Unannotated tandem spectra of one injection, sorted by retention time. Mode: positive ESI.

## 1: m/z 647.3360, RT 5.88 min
m=98.988 i=113
m=109.030 i=109
m=136.924 i=78
m=149.124 i=68
m=171.040 i=60
m=173.023 i=212
m=183.065 i=58
m=207.003 i=158
m=213.049 i=64
m=243.027 i=132
m=281.038 i=191
m=314.032 i=60
m=314.290 i=66
m=317.028 i=117
m=317.061 i=999
m=318.061 i=80
m=319.068 i=66
m=321.033 i=66
m=400.085 i=66
m=436.835 i=68
m=445.290 i=68
m=467.722 i=68
m=507.127 i=60
m=539.276 i=62
m=548.269 i=88
m=557.291 i=88
m=562.287 i=55
m=576.009 i=68
m=579.706 i=78
m=599.521 i=60
m=629.330 i=119
m=630.326 i=90
m=644.009 i=312
m=645.027 i=99
m=645.316 i=58
m=645.374 i=64

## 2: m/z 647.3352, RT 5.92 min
m=98.983 i=79
m=109.031 i=103
m=140.995 i=58
m=154.917 i=60
m=171.009 i=58
m=179.022 i=51
m=197.029 i=92
m=207.006 i=282
m=220.032 i=51
m=237.030 i=58
m=240.096 i=52
m=243.025 i=75
m=264.286 i=52
m=266.306 i=52
m=272.903 i=60
m=281.041 i=198
m=286.159 i=54
m=286.988 i=51
m=313.272 i=75
m=317.004 i=71
m=317.062 i=999
m=318.071 i=114
m=415.009 i=56
m=423.655 i=99
m=458.041 i=58
m=465.241 i=62
m=479.331 i=56
m=521.665 i=52
m=525.232 i=64
m=571.592 i=51
m=625.004 i=54
m=626.656 i=58
m=629.345 i=120
m=630.333 i=80
m=644.015 i=243
m=645.319 i=62

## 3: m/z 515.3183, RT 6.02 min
m=83.090 i=23
m=100.072 i=23
m=142.026 i=37
m=143.120 i=29
m=155.012 i=24
m=206.978 i=26
m=266.146 i=27
m=313.262 i=27
m=314.267 i=20
m=326.851 i=20
m=329.124 i=25
m=334.663 i=20
m=334.960 i=32
m=341.304 i=102
m=368.342 i=25
m=371.110 i=20
m=371.354 i=26
m=407.673 i=22
m=412.307 i=36
m=412.799 i=32
m=429.255 i=23
m=430.227 i=26
m=431.054 i=28
m=434.187 i=27
m=437.528 i=27
m=453.687 i=27
m=454.957 i=20
m=459.239 i=28
m=469.125 i=26
m=470.249 i=21
m=479.338 i=24
m=495.125 i=27
m=505.337 i=29
m=513.015 i=26
m=513.296 i=27
m=515.318 i=999

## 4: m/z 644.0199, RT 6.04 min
m=89.070 i=161
m=103.042 i=209
m=109.030 i=172
m=110.033 i=124
m=135.120 i=150
m=145.050 i=145
m=171.138 i=129
m=173.021 i=387
m=173.129 i=124
m=182.040 i=113
m=196.975 i=118
m=206.995 i=183
m=224.981 i=134
m=226.988 i=118
m=237.237 i=145
m=279.083 i=124
m=281.039 i=258
m=313.271 i=209
m=317.060 i=999
m=318.078 i=134
m=326.803 i=118
m=355.260 i=118
m=412.152 i=140
m=464.038 i=140
m=465.110 i=134
m=465.224 i=500
m=508.508 i=199
m=560.352 i=177
m=561.378 i=134
m=581.006 i=140
m=582.495 i=145
m=602.604 i=124
m=616.877 i=220
m=629.340 i=172
m=641.063 i=188
m=641.855 i=145

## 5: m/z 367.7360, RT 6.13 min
m=104.106 i=108
m=131.088 i=58
m=149.012 i=80
m=154.942 i=98
m=155.026 i=59
m=158.035 i=50
m=162.003 i=111
m=166.061 i=46
m=166.947 i=56
m=167.028 i=95
m=184.070 i=71
m=216.982 i=52
m=222.019 i=46
m=228.969 i=46
m=257.141 i=137
m=266.140 i=48
m=267.885 i=56
m=275.152 i=999
m=276.160 i=145
m=276.855 i=46
m=277.150 i=550
m=280.813 i=63
m=285.127 i=56
m=285.884 i=48
m=286.158 i=208
m=289.157 i=50
m=293.163 i=180
m=296.054 i=93
m=297.170 i=150
m=298.165 i=85
m=303.135 i=48
m=304.153 i=91
m=322.164 i=48
m=331.216 i=46

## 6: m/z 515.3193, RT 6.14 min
m=86.099 i=43
m=104.108 i=276
m=146.982 i=85
m=184.071 i=62
m=313.271 i=111
m=331.211 i=24
m=341.301 i=30
m=459.247 i=592
m=460.255 i=76
m=470.773 i=28
m=485.779 i=29
m=512.335 i=35
m=513.473 i=31
m=513.819 i=105
m=515.318 i=999

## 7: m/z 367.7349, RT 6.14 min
m=104.109 i=207
m=119.062 i=252
m=148.968 i=252
m=159.118 i=207
m=161.130 i=216
m=162.135 i=234
m=163.147 i=288
m=168.041 i=297
m=176.052 i=234
m=184.074 i=378
m=194.101 i=378
m=231.206 i=216
m=236.974 i=207
m=239.134 i=351
m=243.208 i=423
m=247.116 i=315
m=257.137 i=324
m=265.265 i=270
m=266.247 i=333
m=275.151 i=675
m=277.150 i=999
m=278.150 i=333
m=282.171 i=207
m=286.160 i=423
m=286.924 i=297
m=293.162 i=540
m=295.158 i=243
m=298.171 i=216
m=303.147 i=252
m=314.055 i=306
m=316.176 i=270
m=321.148 i=423
m=328.181 i=450
m=341.177 i=306
m=360.006 i=225
m=366.131 i=387

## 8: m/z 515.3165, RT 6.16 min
m=86.099 i=80
m=104.107 i=332
m=144.025 i=35
m=146.983 i=93
m=172.953 i=42
m=177.005 i=33
m=198.969 i=36
m=205.183 i=50
m=229.102 i=36
m=230.977 i=40
m=268.740 i=36
m=313.277 i=365
m=331.206 i=46
m=331.237 i=44
m=334.964 i=33
m=339.258 i=48
m=339.295 i=60
m=341.297 i=76
m=371.354 i=42
m=412.155 i=33
m=440.001 i=36
m=451.005 i=44
m=457.058 i=40
m=458.244 i=36
m=459.030 i=46
m=459.250 i=724
m=460.247 i=196
m=462.553 i=48
m=467.247 i=33
m=475.304 i=61
m=478.332 i=82
m=492.835 i=48
m=499.297 i=36
m=513.388 i=55
m=513.812 i=83
m=515.317 i=999

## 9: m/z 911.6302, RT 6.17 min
m=104.109 i=179
m=132.100 i=68
m=184.076 i=100
m=211.076 i=51
m=283.269 i=64
m=306.915 i=51
m=317.063 i=77
m=323.115 i=53
m=392.306 i=55
m=421.246 i=53
m=440.296 i=64
m=468.086 i=47
m=481.660 i=62
m=496.354 i=92
m=511.006 i=57
m=515.282 i=51
m=516.286 i=60
m=518.320 i=134
m=531.165 i=47
m=545.609 i=49
m=586.374 i=49
m=593.513 i=51
m=600.871 i=49
m=622.054 i=47
m=703.447 i=51
m=732.274 i=51
m=809.401 i=60
m=814.558 i=47
m=835.507 i=49
m=852.250 i=47
m=888.252 i=53
m=891.947 i=57
m=893.306 i=62
m=899.511 i=49
m=907.689 i=49
m=911.627 i=999

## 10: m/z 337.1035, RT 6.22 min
m=92.982 i=56
m=112.013 i=46
m=123.093 i=42
m=170.959 i=50
m=172.982 i=62
m=179.957 i=33
m=179.980 i=54
m=195.159 i=48
m=206.931 i=40
m=207.104 i=42
m=213.077 i=35
m=217.028 i=37
m=235.085 i=44
m=246.991 i=58
m=249.060 i=60
m=283.041 i=67
m=289.082 i=39
m=292.061 i=50
m=309.197 i=40
m=313.082 i=42
m=313.164 i=46
m=319.317 i=56
m=322.303 i=54
m=325.182 i=35
m=330.281 i=39
m=335.207 i=42
m=337.102 i=999

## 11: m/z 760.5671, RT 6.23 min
m=184.072 i=999
m=185.076 i=50
m=215.136 i=44
m=317.009 i=44
m=416.000 i=47
m=427.881 i=55
m=515.747 i=55
m=520.839 i=62
m=523.338 i=58
m=633.280 i=50
m=654.207 i=46
m=756.397 i=47
m=758.457 i=41
m=758.577 i=115

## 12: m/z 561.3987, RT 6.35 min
m=89.062 i=34
m=104.109 i=155
m=162.014 i=24
m=183.952 i=33
m=184.072 i=104
m=210.901 i=24
m=218.990 i=24
m=231.954 i=27
m=234.988 i=33
m=237.965 i=24
m=255.927 i=25
m=259.068 i=30
m=302.925 i=29
m=343.019 i=29
m=346.892 i=29
m=354.266 i=29
m=371.184 i=30
m=375.106 i=28
m=391.103 i=53
m=395.337 i=35
m=397.270 i=28
m=412.302 i=42
m=418.163 i=31
m=445.298 i=31
m=454.412 i=36
m=482.195 i=31
m=483.463 i=35
m=486.184 i=28
m=502.330 i=40
m=523.230 i=33
m=526.295 i=31
m=532.340 i=31
m=549.673 i=29
m=549.891 i=43
m=558.462 i=37
m=561.402 i=999

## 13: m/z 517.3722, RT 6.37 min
m=83.086 i=58
m=104.107 i=125
m=125.001 i=60
m=143.002 i=75
m=150.141 i=99
m=184.072 i=95
m=214.013 i=60
m=255.032 i=54
m=262.263 i=62
m=283.096 i=36
m=302.031 i=41
m=336.263 i=36
m=339.196 i=41
m=339.226 i=56
m=342.304 i=37
m=348.666 i=39
m=363.229 i=41
m=387.837 i=47
m=398.250 i=36
m=399.240 i=37
m=400.247 i=37
m=408.179 i=56
m=415.212 i=37
m=430.487 i=56
m=431.290 i=36
m=441.246 i=51
m=445.239 i=54
m=460.250 i=95
m=469.032 i=39
m=475.328 i=37
m=489.121 i=54
m=489.196 i=41
m=514.323 i=73
m=515.287 i=37
m=515.315 i=41
m=517.372 i=999

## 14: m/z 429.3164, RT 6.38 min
m=85.031 i=95
m=98.978 i=46
m=135.074 i=72
m=139.109 i=37
m=144.103 i=44
m=172.993 i=49
m=197.097 i=60
m=198.968 i=112
m=250.189 i=84
m=303.154 i=42
m=307.199 i=51
m=339.194 i=42
m=339.285 i=51
m=340.224 i=46
m=352.043 i=51
m=353.068 i=56
m=353.173 i=39
m=355.216 i=65
m=368.914 i=44
m=387.068 i=63
m=396.162 i=56
m=399.231 i=81
m=404.783 i=46
m=409.173 i=42
m=409.277 i=74
m=411.797 i=44
m=426.351 i=77
m=427.334 i=51
m=427.366 i=102
m=429.315 i=999

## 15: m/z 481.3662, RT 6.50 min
m=98.941 i=218
m=104.107 i=792
m=105.112 i=191
m=123.117 i=223
m=125.001 i=462
m=149.130 i=207
m=173.136 i=207
m=184.069 i=999
m=185.127 i=154
m=191.186 i=191
m=201.170 i=244
m=203.181 i=313
m=207.181 i=149
m=217.196 i=159
m=219.183 i=165
m=221.188 i=234
m=233.193 i=159
m=240.095 i=330
m=247.199 i=186
m=277.158 i=149
m=307.117 i=260
m=308.275 i=159
m=313.274 i=409
m=341.302 i=377
m=342.312 i=181
m=373.225 i=191
m=383.336 i=244
m=384.341 i=213
m=406.165 i=154
m=421.280 i=218
m=423.365 i=611
m=424.366 i=207
m=441.372 i=919
m=442.374 i=430
m=454.783 i=191
m=481.372 i=951

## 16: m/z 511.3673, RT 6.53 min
m=104.108 i=107
m=142.026 i=999
m=161.130 i=42
m=175.145 i=55
m=184.073 i=265
m=215.193 i=48
m=259.245 i=53
m=261.259 i=53
m=337.277 i=68
m=341.302 i=142
m=369.350 i=582
m=370.360 i=122

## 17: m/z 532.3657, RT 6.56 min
m=104.016 i=179
m=104.108 i=124
m=120.918 i=129
m=120.967 i=204
m=142.024 i=149
m=147.043 i=99
m=164.008 i=999
m=184.074 i=134
m=188.928 i=94
m=194.999 i=219
m=210.966 i=149
m=243.204 i=114
m=264.263 i=94
m=299.142 i=109
m=327.288 i=104
m=362.773 i=134
m=380.270 i=134
m=392.692 i=104
m=401.755 i=149
m=407.057 i=114
m=415.207 i=139
m=446.826 i=204
m=450.289 i=129
m=455.930 i=124
m=458.270 i=169
m=465.217 i=159
m=473.264 i=104
m=473.301 i=124
m=481.689 i=109
m=502.830 i=104
m=509.328 i=139
m=512.303 i=99
m=515.275 i=159
m=529.378 i=124
m=530.361 i=159
m=530.421 i=109

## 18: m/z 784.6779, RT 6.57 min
m=104.107 i=80
m=146.978 i=102
m=181.029 i=45
m=184.074 i=701
m=185.078 i=59
m=237.242 i=43
m=250.911 i=50
m=251.153 i=50
m=252.269 i=194
m=264.265 i=999
m=265.272 i=305
m=273.184 i=45
m=278.294 i=42
m=282.278 i=142
m=283.280 i=80
m=310.696 i=45
m=366.143 i=43
m=441.265 i=57
m=452.012 i=52
m=486.260 i=66
m=503.189 i=48
m=524.474 i=43
m=538.477 i=52
m=574.597 i=57
m=586.585 i=132
m=599.496 i=47
m=604.604 i=204
m=605.605 i=66
m=606.606 i=80
m=711.833 i=64
m=763.513 i=43
m=766.657 i=222
m=767.661 i=163
m=768.667 i=62
m=782.570 i=92
m=782.902 i=48

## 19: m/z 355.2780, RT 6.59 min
m=78.008 i=99
m=95.013 i=77
m=154.112 i=139
m=161.973 i=85
m=179.976 i=72
m=184.070 i=67
m=197.984 i=51
m=205.016 i=43
m=207.085 i=56
m=220.037 i=48
m=250.215 i=53
m=280.193 i=99
m=312.109 i=80
m=314.125 i=59
m=329.028 i=69
m=331.299 i=83
m=332.219 i=59
m=338.347 i=67
m=355.282 i=999

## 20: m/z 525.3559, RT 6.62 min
m=88.043 i=151
m=104.107 i=145
m=131.002 i=81
m=133.086 i=90
m=171.085 i=90
m=173.022 i=187
m=184.072 i=728
m=185.073 i=177
m=209.063 i=77
m=233.166 i=77
m=254.890 i=71
m=261.052 i=81
m=264.264 i=84
m=299.017 i=81
m=339.282 i=129
m=341.219 i=187
m=341.309 i=802
m=342.308 i=226
m=353.311 i=122
m=354.289 i=71
m=355.213 i=87
m=368.336 i=74
m=446.189 i=77
m=456.066 i=81
m=459.015 i=87
m=470.264 i=87
m=483.365 i=87
m=505.850 i=116
m=506.387 i=93
m=508.367 i=90
m=518.231 i=100
m=522.363 i=251
m=523.236 i=110
m=523.408 i=106
m=523.456 i=90
m=525.353 i=999

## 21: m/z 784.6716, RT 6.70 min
m=184.073 i=549
m=185.075 i=84
m=204.085 i=64
m=236.239 i=55
m=252.270 i=70
m=264.269 i=999
m=265.271 i=83
m=266.279 i=46
m=282.282 i=118
m=283.275 i=45
m=340.360 i=45
m=586.596 i=79
m=604.603 i=194
m=605.617 i=45
m=606.606 i=72
m=622.626 i=59
m=766.659 i=536
m=767.662 i=308
m=768.645 i=81
m=782.512 i=40
m=782.564 i=90

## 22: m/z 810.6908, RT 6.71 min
m=151.149 i=45
m=184.071 i=701
m=264.269 i=999
m=265.269 i=320
m=282.277 i=135
m=287.949 i=54
m=296.931 i=74
m=306.286 i=59
m=332.927 i=48
m=444.350 i=71
m=471.284 i=47
m=510.490 i=54
m=538.543 i=55
m=552.535 i=165
m=553.530 i=154
m=579.017 i=47
m=600.586 i=57
m=601.632 i=61
m=612.603 i=87
m=614.621 i=74
m=617.990 i=69
m=630.615 i=296
m=631.630 i=258
m=633.278 i=47
m=684.672 i=69
m=750.522 i=64
m=792.358 i=50
m=792.667 i=239
m=793.695 i=177
m=794.659 i=107
m=806.601 i=54
m=806.659 i=203
m=807.652 i=166
m=808.487 i=93
m=808.576 i=76
m=808.650 i=147

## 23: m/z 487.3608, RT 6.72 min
m=98.980 i=25
m=99.118 i=19
m=122.088 i=19
m=130.068 i=21
m=162.114 i=19
m=187.958 i=19
m=193.034 i=20
m=214.068 i=21
m=226.218 i=24
m=240.114 i=42
m=251.033 i=25
m=270.167 i=30
m=271.057 i=24
m=299.240 i=19
m=301.279 i=31
m=305.147 i=20
m=307.285 i=44
m=313.197 i=20
m=313.273 i=103
m=314.230 i=22
m=331.221 i=23
m=337.207 i=25
m=341.267 i=31
m=345.169 i=23
m=374.277 i=25
m=387.222 i=22
m=406.202 i=20
m=424.827 i=23
m=432.025 i=33
m=438.247 i=30
m=445.940 i=32
m=453.175 i=28
m=473.268 i=21
m=484.254 i=21
m=485.355 i=32
m=487.359 i=999

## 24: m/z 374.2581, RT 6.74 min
m=83.089 i=433
m=95.089 i=241
m=123.127 i=409
m=133.083 i=217
m=134.999 i=277
m=135.116 i=289
m=153.125 i=205
m=155.007 i=337
m=165.158 i=457
m=197.119 i=253
m=202.987 i=277
m=238.898 i=241
m=257.188 i=277
m=263.091 i=361
m=263.238 i=469
m=265.949 i=265
m=298.002 i=277
m=328.232 i=361
m=337.169 i=229
m=337.204 i=999
m=339.216 i=277
m=348.016 i=229
m=349.137 i=217
m=356.264 i=385
m=357.267 i=253
m=364.189 i=313
m=372.317 i=385

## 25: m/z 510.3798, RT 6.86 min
m=135.118 i=97
m=142.026 i=999
m=369.349 i=326
m=370.351 i=170

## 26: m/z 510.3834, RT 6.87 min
m=104.109 i=100
m=111.117 i=44
m=135.116 i=57
m=142.025 i=999
m=147.114 i=53
m=175.150 i=42
m=339.293 i=62
m=341.304 i=52
m=369.351 i=459
m=370.354 i=115
m=508.369 i=46

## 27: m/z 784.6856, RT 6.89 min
m=125.001 i=76
m=184.071 i=664
m=185.072 i=58
m=236.237 i=117
m=252.267 i=156
m=264.268 i=999
m=265.271 i=269
m=282.275 i=114
m=588.604 i=57
m=604.600 i=179
m=605.613 i=175
m=766.661 i=277
m=767.660 i=226
m=768.664 i=64
m=782.572 i=93

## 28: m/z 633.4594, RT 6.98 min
m=89.063 i=62
m=124.075 i=62
m=140.071 i=84
m=175.149 i=70
m=184.074 i=246
m=198.974 i=70
m=207.999 i=64
m=214.071 i=84
m=215.052 i=59
m=238.161 i=81
m=264.268 i=131
m=266.286 i=81
m=274.087 i=98
m=275.111 i=98
m=309.277 i=59
m=310.262 i=64
m=310.317 i=81
m=318.061 i=73
m=340.346 i=73
m=355.127 i=70
m=369.203 i=76
m=370.231 i=64
m=371.157 i=78
m=385.789 i=84
m=425.223 i=64
m=434.195 i=73
m=457.275 i=62
m=502.716 i=59
m=546.352 i=64
m=547.361 i=73
m=594.659 i=67
m=628.373 i=67
m=630.605 i=98
m=631.450 i=109
m=631.630 i=70
m=633.454 i=999

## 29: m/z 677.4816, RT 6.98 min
m=146.984 i=74
m=162.077 i=53
m=173.020 i=66
m=184.073 i=379
m=229.139 i=53
m=243.127 i=53
m=245.136 i=53
m=255.288 i=56
m=266.279 i=82
m=269.065 i=114
m=279.069 i=56
m=302.026 i=53
m=308.300 i=58
m=317.066 i=56
m=319.115 i=93
m=329.186 i=85
m=337.111 i=64
m=369.343 i=56
m=386.212 i=58
m=393.387 i=61
m=406.145 i=72
m=448.283 i=77
m=473.092 i=66
m=501.865 i=101
m=517.913 i=90
m=525.175 i=56
m=536.542 i=127
m=538.374 i=56
m=538.521 i=999
m=539.532 i=236
m=547.334 i=61
m=613.846 i=64
m=630.173 i=87
m=645.352 i=58
m=675.541 i=87
m=677.481 i=827

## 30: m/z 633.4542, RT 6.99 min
m=90.979 i=70
m=129.099 i=48
m=147.114 i=39
m=167.051 i=62
m=172.087 i=64
m=184.076 i=137
m=233.164 i=58
m=236.241 i=52
m=261.950 i=41
m=274.087 i=68
m=295.940 i=39
m=306.103 i=41
m=307.272 i=62
m=312.346 i=64
m=369.334 i=54
m=371.143 i=41
m=394.907 i=43
m=402.717 i=48
m=428.210 i=43
m=487.275 i=56
m=492.228 i=52
m=496.405 i=43
m=502.349 i=46
m=506.355 i=43
m=519.130 i=39
m=519.282 i=85
m=526.156 i=58
m=541.202 i=52
m=546.965 i=39
m=554.356 i=43
m=589.075 i=43
m=589.381 i=56
m=615.387 i=50
m=626.695 i=41
m=631.315 i=45
m=633.452 i=999

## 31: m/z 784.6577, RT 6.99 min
m=184.072 i=597
m=252.269 i=220
m=264.267 i=999
m=265.273 i=278
m=282.277 i=136
m=283.276 i=54
m=586.595 i=80
m=604.602 i=270
m=605.603 i=85
m=623.630 i=45
m=766.663 i=203
m=767.658 i=175
m=782.579 i=73

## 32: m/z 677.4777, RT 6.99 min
m=138.053 i=90
m=140.071 i=79
m=143.002 i=76
m=166.073 i=79
m=172.130 i=114
m=184.072 i=293
m=185.070 i=110
m=203.003 i=155
m=235.920 i=93
m=262.069 i=100
m=281.043 i=131
m=300.180 i=117
m=301.148 i=90
m=305.231 i=86
m=326.316 i=76
m=349.244 i=86
m=378.337 i=134
m=400.957 i=134
m=428.726 i=83
m=453.050 i=93
m=490.212 i=83
m=492.799 i=117
m=508.363 i=76
m=514.349 i=76
m=520.519 i=131
m=537.456 i=76
m=537.491 i=127
m=538.415 i=141
m=538.517 i=789
m=539.520 i=296
m=567.323 i=100
m=614.345 i=83
m=653.361 i=79
m=674.386 i=86
m=674.623 i=90
m=677.484 i=999

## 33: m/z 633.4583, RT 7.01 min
m=97.100 i=60
m=129.018 i=44
m=184.078 i=53
m=209.126 i=53
m=210.077 i=55
m=214.037 i=66
m=243.199 i=46
m=251.996 i=46
m=259.170 i=60
m=262.243 i=53
m=274.089 i=69
m=276.097 i=57
m=292.107 i=53
m=293.127 i=71
m=301.166 i=66
m=314.273 i=50
m=349.273 i=46
m=350.300 i=50
m=352.338 i=44
m=370.355 i=46
m=376.175 i=48
m=405.262 i=73
m=443.166 i=53
m=469.840 i=85
m=494.508 i=46
m=496.478 i=57
m=503.307 i=46
m=508.137 i=55
m=513.454 i=78
m=525.511 i=57
m=542.233 i=53
m=562.127 i=55
m=577.527 i=48
m=591.294 i=46
m=628.577 i=46
m=633.458 i=999

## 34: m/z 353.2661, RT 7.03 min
m=83.089 i=36
m=99.066 i=53
m=127.095 i=48
m=135.114 i=67
m=149.096 i=36
m=154.941 i=38
m=165.100 i=53
m=184.076 i=137
m=185.079 i=57
m=234.195 i=67
m=249.864 i=48
m=265.252 i=63
m=284.202 i=53
m=327.997 i=68
m=330.250 i=40
m=331.213 i=34
m=331.250 i=30
m=331.303 i=61
m=333.211 i=49
m=338.348 i=148
m=342.218 i=61
m=343.205 i=40
m=350.176 i=30
m=351.203 i=32
m=351.228 i=110
m=351.335 i=44
m=353.263 i=999

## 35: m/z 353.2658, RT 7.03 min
m=90.056 i=56
m=93.039 i=28
m=95.017 i=94
m=111.122 i=45
m=117.078 i=36
m=149.103 i=45
m=153.108 i=28
m=154.041 i=19
m=155.074 i=36
m=184.074 i=34
m=193.041 i=22
m=205.196 i=20
m=212.098 i=21
m=216.921 i=21
m=217.073 i=36
m=261.092 i=34
m=265.164 i=20
m=269.157 i=21
m=290.225 i=31
m=303.186 i=22
m=308.048 i=36
m=311.161 i=22
m=313.290 i=47
m=322.176 i=37
m=326.685 i=27
m=331.272 i=42
m=331.305 i=90
m=336.308 i=37
m=338.338 i=99
m=350.319 i=22
m=351.225 i=25
m=351.283 i=29
m=353.265 i=999

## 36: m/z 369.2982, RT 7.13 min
m=87.068 i=80
m=97.101 i=67
m=111.118 i=84
m=119.088 i=60
m=125.137 i=160
m=126.058 i=87
m=133.103 i=80
m=149.129 i=53
m=161.133 i=63
m=165.013 i=60
m=184.075 i=127
m=201.161 i=60
m=212.014 i=107
m=217.970 i=77
m=219.202 i=80
m=225.965 i=60
m=244.160 i=77
m=245.226 i=117
m=249.186 i=67
m=257.143 i=80
m=287.237 i=70
m=320.209 i=67
m=324.318 i=84
m=341.206 i=84
m=352.254 i=77
m=353.285 i=70
m=369.295 i=999

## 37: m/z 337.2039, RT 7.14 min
m=143.000 i=515
m=149.111 i=206
m=150.999 i=309
m=152.975 i=206
m=157.016 i=999
m=167.040 i=185
m=174.987 i=237
m=181.024 i=206
m=183.037 i=278
m=185.015 i=257
m=189.015 i=309
m=200.988 i=227
m=202.991 i=268
m=203.012 i=206
m=207.065 i=165
m=213.124 i=319
m=225.009 i=309
m=225.046 i=237
m=229.037 i=350
m=237.119 i=484
m=239.042 i=165
m=240.061 i=350
m=243.052 i=175
m=253.087 i=288
m=269.083 i=237
m=271.108 i=175
m=279.041 i=227
m=293.272 i=237
m=317.124 i=392
m=322.250 i=319
m=330.117 i=165
m=335.164 i=206

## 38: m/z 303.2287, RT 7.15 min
m=119.086 i=39
m=138.053 i=48
m=175.109 i=45
m=301.009 i=39
m=303.227 i=999

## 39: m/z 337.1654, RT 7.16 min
m=110.061 i=151
m=119.016 i=141
m=139.117 i=100
m=157.026 i=156
m=164.972 i=115
m=169.016 i=121
m=174.988 i=131
m=183.019 i=110
m=186.011 i=90
m=187.006 i=141
m=188.992 i=176
m=192.979 i=146
m=199.065 i=90
m=203.032 i=166
m=204.895 i=161
m=207.070 i=105
m=209.087 i=95
m=217.193 i=110
m=219.066 i=110
m=219.214 i=131
m=225.029 i=100
m=225.110 i=100
m=226.042 i=90
m=240.076 i=131
m=243.059 i=226
m=253.070 i=161
m=259.049 i=105
m=269.082 i=110
m=271.194 i=100
m=273.084 i=95
m=292.257 i=221
m=297.160 i=161
m=307.188 i=90
m=335.188 i=141
m=335.347 i=176
m=337.165 i=999

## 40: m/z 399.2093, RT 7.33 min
m=76.025 i=58
m=81.075 i=68
m=85.030 i=98
m=115.940 i=58
m=115.961 i=58
m=117.961 i=77
m=124.992 i=71
m=133.087 i=55
m=133.098 i=80
m=156.142 i=49
m=168.009 i=58
m=184.075 i=52
m=233.081 i=68
m=247.060 i=65
m=251.157 i=71
m=261.088 i=65
m=283.263 i=65
m=285.182 i=52
m=299.156 i=71
m=311.292 i=68
m=317.943 i=71
m=339.187 i=80
m=339.227 i=83
m=368.000 i=89
m=378.995 i=71
m=379.135 i=80
m=387.019 i=92
m=397.221 i=89
m=399.209 i=999

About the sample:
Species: Homo sapiens
Acquired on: impact
Extract: ethanol-water (9:1)
Time: day 18
Clinical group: healthy
Method: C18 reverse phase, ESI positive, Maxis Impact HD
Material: feces
Project: Malawi Legume Study
Tags: Stool, metabolomics
Repository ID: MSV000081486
